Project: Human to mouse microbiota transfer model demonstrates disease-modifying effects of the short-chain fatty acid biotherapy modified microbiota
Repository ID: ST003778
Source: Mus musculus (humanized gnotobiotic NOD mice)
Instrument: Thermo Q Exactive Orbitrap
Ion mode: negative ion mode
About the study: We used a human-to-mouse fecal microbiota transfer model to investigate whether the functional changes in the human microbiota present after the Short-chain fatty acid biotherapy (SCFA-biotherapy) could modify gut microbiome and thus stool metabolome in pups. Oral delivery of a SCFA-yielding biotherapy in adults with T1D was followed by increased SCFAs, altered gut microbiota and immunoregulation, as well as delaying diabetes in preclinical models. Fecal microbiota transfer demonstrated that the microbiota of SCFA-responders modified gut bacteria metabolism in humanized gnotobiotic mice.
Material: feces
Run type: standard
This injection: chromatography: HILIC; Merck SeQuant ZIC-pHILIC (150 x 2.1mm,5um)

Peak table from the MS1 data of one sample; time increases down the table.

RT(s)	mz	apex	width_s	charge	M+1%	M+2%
475	344.8774	1.4e5	49	-	-	-
475	373.8841	3.6e4	33	-	-	-
476	734.7332	3.9e4	55	-	-	-
476	381.8698	3.1e4	16	-	-	-
477	140.0353	3.3e4	10	-	-	-
478	589.9108	4.0e4	60	-	-	-
479	134.9731	3.4e4	57	-	-	-
480	107.0362	6.2e4	16	-	-	-
481	306.8970	6.8e4	54	-	-	-
481	405.8463	5.2e4	29	-	-	-
481	308.8841	3.5e4	24	-	-	-
481	478.8352	3.2e4	60	-	-	-
482	238.9130	6.3e4	60	-	-	-
483	425.8431	4.4e4	20	-	-	-
483	447.8335	3.4e4	10	-	-	-
484	180.9582	3.5e4	62	-	-	-
484	640.7765	3.2e4	59	-	-	-
484	224.0789	3.1e4	18	-	-	-
485	546.8230	1.1e5	66	-	-	-
485	397.8596	1.0e5	46	-	-	-
485	145.9706	9.4e4	59	-	-	-
485	840.6979	5.8e4	40	-	-	-
485	341.8689	5.2e4	10	-	-	-
485	299.8821	3.6e4	51	-	-	-
486	364.8732	1.1e5	49	-	-	-
486	375.8683	7.2e4	22	-	-	-
486	540.8129	6.0e4	56	-	-	-
486	718.7597	6.0e4	58	-	-	-
486	930.6864	4.4e4	45	-	-	-
486	503.8235	4.3e4	35	-	-	-
486	622.7540	3.9e4	54	-	-	-
487	434.8417	1.3e5	48	-	-	-
487	312.0110	9.2e4	66	-	-	-
487	458.8287	5.9e4	27	-	-	-
487	516.7905	4.3e4	62	-	-	-
487	372.8597	4.2e4	15	-	-	-
487	712.7450	3.1e4	43	-	-	-
488	367.8814	1.4e5	43	-	-	-
488	172.9578	1.0e5	73	-	-	-
488	377.9827	9.2e4	65	-	-	-
488	352.8637	9.1e4	55	-	-	-
488	344.8534	4.6e4	59	-	-	-
488	652.7876	3.8e4	56	-	-	-
488	432.8152	3.4e4	60	-	-	-
488	118.9516	3.2e4	57	-	-	-
488	802.7391	3.0e4	20	-	-	-
489	101.9808	1.3e5	57	-	-	-
489	824.7241	9.6e4	53	-	-	-
489	417.8563	7.5e4	43	-	-	-
489	258.9091	5.5e4	54	-	-	-
489	329.8831	3.4e4	26	-	-	-
489	235.9534	3.1e4	48	-	-	-
490	500.8179	1.5e5	62	-	-	-
490	646.7770	3.3e4	34	-	-	-
491	456.8329	1.1e5	66	-	-	-
491	628.7694	8.6e4	61	-	-	-
491	417.9749	6.0e4	64	-	-	-
491	562.7963	5.8e4	65	-	-	-
491	450.8160	3.4e4	37	-	-	-
491	249.0878	3.0e4	13	-	-	-
492	162.0230	1.2e5	15	-	-	-
492	355.8728	9.3e4	49	-	-	-
492	389.8753	4.1e4	20	-	-	-
492	414.8538	3.6e4	11	-	-	-
492	250.9205	3.0e4	28	-	-	-
493	311.8920	9.6e4	49	-	-	-
493	288.8858	5.8e4	17	-	-	-
493	368.8700	5.0e4	34	-	-	-
493	227.1291	3.4e4	13	-	-	-
493	169.9287	3.2e4	42	-	-	-
494	165.0690	1.0e5	11	-	-	-
494	606.7814	6.6e4	56	-	-	-
494	450.8421	4.6e4	34	-	-	-
494	119.0500	4.6e4	22	-	-	-
494	335.8996	4.3e4	63	-	-	-
494	336.8988	3.6e4	20	-	-	-
494	295.9069	3.6e4	66	-	-	-
495	522.8055	1.0e5	65	-	-	-
495	139.0070	6.3e4	216	-	-	-
495	100.9926	3.0e4	32	-	-	-
497	109.0405	1.1e5	4	-	-	-
497	107.0361	1.1e5	4	-	-	-
497	132.0567	5.5e4	6	-	-	-
497	136.0515	4.3e4	4	-	-	-
497	361.8703	4.0e4	47	-	-	-
497	91.0300	3.2e4	26	-	-	-
497	163.0621	3.1e4	30	-	-	-
498	187.0376	3.9e4	13	-	-	-
499	165.0412	1.2e5	15	-	-	-
499	126.9528	8.2e4	12	-	-	-
499	410.8245	5.1e4	55	-	-	-
499	121.0658	3.8e4	15	-	-	-
500	136.9913	1.1e5	14	-	-	-
500	144.0301	5.6e4	26	-	-	-
500	246.9297	3.5e4	66	-	-	-
501	91.0220	8.1e4	109	-	-	-
501	165.0745	5.7e4	18	-	-	-
501	422.8971	4.9e4	12	-	-	-
501	411.9052	4.1e4	16	-	-	-
501	336.9292	4.0e4	16	-	-	-
502	229.9352	5.0e4	67	-	-	-
503	189.0679	8.0e4	9	-	-	-
503	628.8603	3.9e4	8	-	-	-
503	100.9740	3.2e4	16	-	-	-
504	146.0246	4.3e4	48	-	-	-
505	550.8902	9.7e4	35	-	-	-
505	566.8639	3.6e4	31	-	-	-
505	313.9247	4.5e4	11	-	-	-
506	506.9262	7.9e4	29	-	-	-
506	288.9644	4.5e4	23	-	-	-
506	423.9420	4.4e4	23	-	-	-
506	419.8899	4.2e4	15	-	-	-
506	475.9261	3.9e4	25	-	-	-
507	188.9971	4.1e4	8	-	-	-
507	445.9290	3.8e4	35	-	-	-
508	127.8972	1.2e5	446	-	-	-
508	536.2926	8.2e4	24	-	-	-
508	485.0392	7.0e4	15	-	-	-
508	656.9486	6.7e4	19	-	-	-
508	232.0474	6.0e4	36	-	-	-
508	111.0198	4.7e4	17	-	-	-
508	507.0208	4.7e4	18	-	-	-
508	373.2238	4.6e4	32	-	-	-
508	380.9518	4.5e4	29	-	-	-
508	451.2952	3.1e4	18	-	-	-
509	246.9926	5.2e4	15	-	-	-
509	696.9675	4.5e4	18	-	-	-
509	422.0410	4.0e4	23	-	-	-
509	757.4218	3.8e4	17	-	-	-
509	718.9469	3.7e4	21	-	-	-
509	763.0052	3.0e4	10	-	-	-
510	531.2547	1.3e5	44	1	27	-
510	317.0664	9.6e4	17	-	-	-
510	266.9735	9.5e4	21	-	-	-
510	354.9358	9.5e4	26	-	-	-
510	248.9722	8.6e4	23	-	-	-
510	234.0011	7.3e4	21	-	-	-
510	331.1332	6.4e4	14	-	-	-
510	597.3862	5.9e4	21	-	-	-
510	356.9983	4.1e4	28	-	-	-
510	650.9349	3.9e4	18	-	-	-
510	155.0232	3.0e4	14	-	-	-
511	572.9664	1.1e5	16	-	-	-
511	488.9837	7.5e4	14	-	-	-
511	635.0612	7.5e4	10	-	-	-
511	378.0771	6.7e4	23	-	-	-
511	612.9842	6.5e4	19	-	-	-
511	634.9658	6.4e4	14	-	-	-
511	460.9896	5.3e4	14	-	-	-
511	391.9439	3.7e4	19	-	-	-
512	400.9622	1.2e5	26	-	-	-
512	372.9371	7.8e4	25	-	-	-
512	529.0029	6.8e4	18	-	-	-
512	400.1210	6.4e4	19	-	-	-
512	332.9460	6.0e4	18	-	-	-
512	867.5357	4.9e4	13	1	49	-
512	741.0245	4.6e4	12	-	-	-
512	400.0589	3.7e4	24	-	-	-
512	762.4649	3.7e4	19	-	-	-
512	462.9353	3.1e4	31	-	-	-
512	294.9797	3.0e4	18	-	-	-
512	588.9377	3.0e4	15	-	-	-
513	191.0467	1.2e5	15	-	-	-
513	95.9801	1.1e5	103	-	-	-
513	537.2871	1.0e5	25	-	-	-
513	613.0787	1.0e5	10	-	-	-
513	99.0560	8.1e4	9	-	-	-
513	244.9911	7.1e4	20	-	-	-
513	124.0015	6.4e4	17	-	-	-
513	439.0086	4.7e4	10	-	-	-
513	657.0422	4.6e4	13	-	-	-
513	156.0432	4.3e4	20	-	-	-
513	544.9714	4.2e4	13	-	-	-
513	475.9733	3.4e4	13	-	-	-
513	96.0328	3.4e4	19	-	-	-
513	362.9995	3.2e4	14	-	-	-
513	486.9638	3.1e4	15	-	-	-
514	550.9845	1.2e5	17	-	-	-
514	165.0282	5.4e4	20	-	-	-
514	482.9734	5.0e4	10	-	-	-
514	719.0445	5.0e4	8	-	-	-
514	234.9932	4.7e4	18	-	-	-
514	273.0768	4.4e4	19	-	-	-
514	430.9274	3.6e4	27	-	-	-
514	274.9863	3.3e4	14	-	-	-
514	143.0517	3.3e4	10	-	-	-
514	483.9114	3.1e4	16	-	-	-
514	447.0173	3.1e4	13	-	-	-
514	237.0911	3.0e4	35	-	-	-
515	422.9440	1.5e5	29	-	-	-
515	87.0449	4.8e4	10	-	-	-
515	131.0713	4.1e4	26	-	-	-
515	566.9531	4.1e4	22	-	-	-
515	226.9898	3.3e4	20	-	-	-
515	763.4569	3.0e4	8	-	-	-
516	438.9103	9.7e4	28	-	-	-
516	761.4597	7.4e4	13	-	-	-
516	534.2554	5.1e4	19	-	-	-
516	223.7982	4.5e4	28	-	-	-
516	416.9330	4.1e4	31	-	-	-
